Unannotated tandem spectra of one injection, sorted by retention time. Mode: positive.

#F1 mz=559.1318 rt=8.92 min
strong (>30%): 559.132
medium (5-30%): 223.062 357.062 225.058 299.061 301.061 356.071
weak (<5%): 224.066 287.007 227.037

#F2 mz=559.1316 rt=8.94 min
strong (>30%): 559.132
medium (5-30%): 357.068 223.062 301.057 225.060 287.008 356.070
weak (<5%): 224.063 299.062 285.011

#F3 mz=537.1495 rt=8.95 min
strong (>30%): 355.070 223.062 285.010 356.070 225.044 299.061
medium (5-30%): 281.048 286.013 266.999 357.068

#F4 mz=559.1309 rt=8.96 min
strong (>30%): 559.131
medium (5-30%): 357.071 225.052 301.059 223.063 299.064 356.068
weak (<5%): 358.071 285.007 287.008

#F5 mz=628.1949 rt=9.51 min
strong (>30%): 355.070 223.064 299.061 285.010 356.070
medium (5-30%): 225.044 357.067 359.028 371.101 281.051

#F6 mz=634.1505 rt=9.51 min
strong (>30%): 634.151
medium (5-30%): 357.068 358.069 356.070 223.064 301.060 359.065
weak (<5%): 287.006 355.071 225.061

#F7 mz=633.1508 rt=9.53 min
strong (>30%): 633.149
medium (5-30%): 357.068 356.070 299.063 223.062 355.068 225.058 301.062 224.065 300.064

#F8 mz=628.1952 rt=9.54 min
strong (>30%): 355.069 223.064 299.062 285.009 356.071
medium (5-30%): 359.031 357.067 225.046 281.050 371.101

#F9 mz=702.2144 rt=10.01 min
strong (>30%): 355.070 299.062 223.064 359.029 356.071 371.100
medium (5-30%): 285.009 429.089 357.068 281.051

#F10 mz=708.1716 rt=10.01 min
strong (>30%): 708.169
medium (5-30%): 357.068 356.071 358.068
weak (<5%): 223.063 361.025 355.072 300.063 225.059 287.007

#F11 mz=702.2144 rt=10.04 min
strong (>30%): 355.070 299.061 223.064 359.028 285.010 356.070
medium (5-30%): 371.101 281.051 225.044 429.089

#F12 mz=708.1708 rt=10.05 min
strong (>30%): 708.169
medium (5-30%): 357.067 301.061 356.075 355.072 358.070 300.061 225.062
weak (<5%): 286.010 361.025

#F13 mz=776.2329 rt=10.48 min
strong (>30%): 355.070 299.062 359.028 356.071 371.101 223.064
medium (5-30%): 285.010 429.090 357.068 281.051

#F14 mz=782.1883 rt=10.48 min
strong (>30%): 782.189
medium (5-30%): 355.072 357.066 356.069 361.026 358.066 301.060 299.062 300.062 373.098

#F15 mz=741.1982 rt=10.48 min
strong (>30%): 299.062 359.029 300.062 415.037 149.045 281.050 341.019 239.094 167.056
medium (5-30%): 301.060

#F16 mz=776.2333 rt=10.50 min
strong (>30%): 355.070 299.062 359.028 223.064 371.101 356.070
medium (5-30%): 285.010 357.068 429.089 341.018

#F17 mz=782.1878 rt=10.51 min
strong (>30%): 782.187
medium (5-30%): 357.066 355.071 361.027 358.067 223.062 356.074 373.098 299.063 359.064

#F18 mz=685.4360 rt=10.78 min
strong (>30%): 685.436
weak (<5%): 683.435

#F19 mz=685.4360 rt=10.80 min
strong (>30%): 685.435
weak (<5%): 683.447

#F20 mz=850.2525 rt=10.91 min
strong (>30%): 355.070 371.101 356.071 299.062
medium (5-30%): 223.063 359.029 429.089 357.069 372.103 341.020

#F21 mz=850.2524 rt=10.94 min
strong (>30%): 355.070 299.062 356.070 371.102 359.029
medium (5-30%): 223.064 429.089 357.068 285.009 281.050

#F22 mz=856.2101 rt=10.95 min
strong (>30%): 856.209 357.067 355.072
medium (5-30%): 356.072 299.060 359.030 431.086 361.028 358.066 371.102

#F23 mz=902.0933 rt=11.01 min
strong (>30%): 902.099
weak (<5%): 707.450 533.331 601.518 417.243 765.493 899.640 881.580 898.758 591.375

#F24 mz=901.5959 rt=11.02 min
strong (>30%): 901.597
medium (5-30%): 533.331 87.044
weak (<5%): 591.377 765.490 475.291 649.419 899.743 417.249 707.466

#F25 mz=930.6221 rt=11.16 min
strong (>30%): 930.617
medium (5-30%): 591.373
weak (<5%): 765.500 877.732 577.519 533.334 87.045 603.536 475.288 417.251

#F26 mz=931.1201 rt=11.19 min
strong (>30%): 931.118
weak (<5%): 707.454 877.725 649.412 823.542 533.331 157.125 417.243 591.377 765.482

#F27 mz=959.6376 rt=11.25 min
strong (>30%): 959.638
medium (5-30%): 903.749 904.745
weak (<5%): 957.663 931.109 200.121 707.461 475.281 765.470 417.248

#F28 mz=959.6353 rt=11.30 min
strong (>30%): 959.640
medium (5-30%): 903.741 904.737 765.499
weak (<5%): 707.455 708.467 957.665 475.289 417.252 591.368

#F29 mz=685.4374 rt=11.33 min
strong (>30%): 685.437
weak (<5%): 683.576 99.041 683.428

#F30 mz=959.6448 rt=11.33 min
strong (>30%): 959.639
medium (5-30%): 903.740 957.664 904.745 475.285
weak (<5%): 87.048 533.327 957.174 649.421 905.754

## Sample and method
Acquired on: maXis
Method: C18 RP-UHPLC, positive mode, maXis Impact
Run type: blank
Study: GFOP - Food - Plate23 candy complex
Tags: Global FoodOmics, GFOP, food, candy, complex foods, metabolome
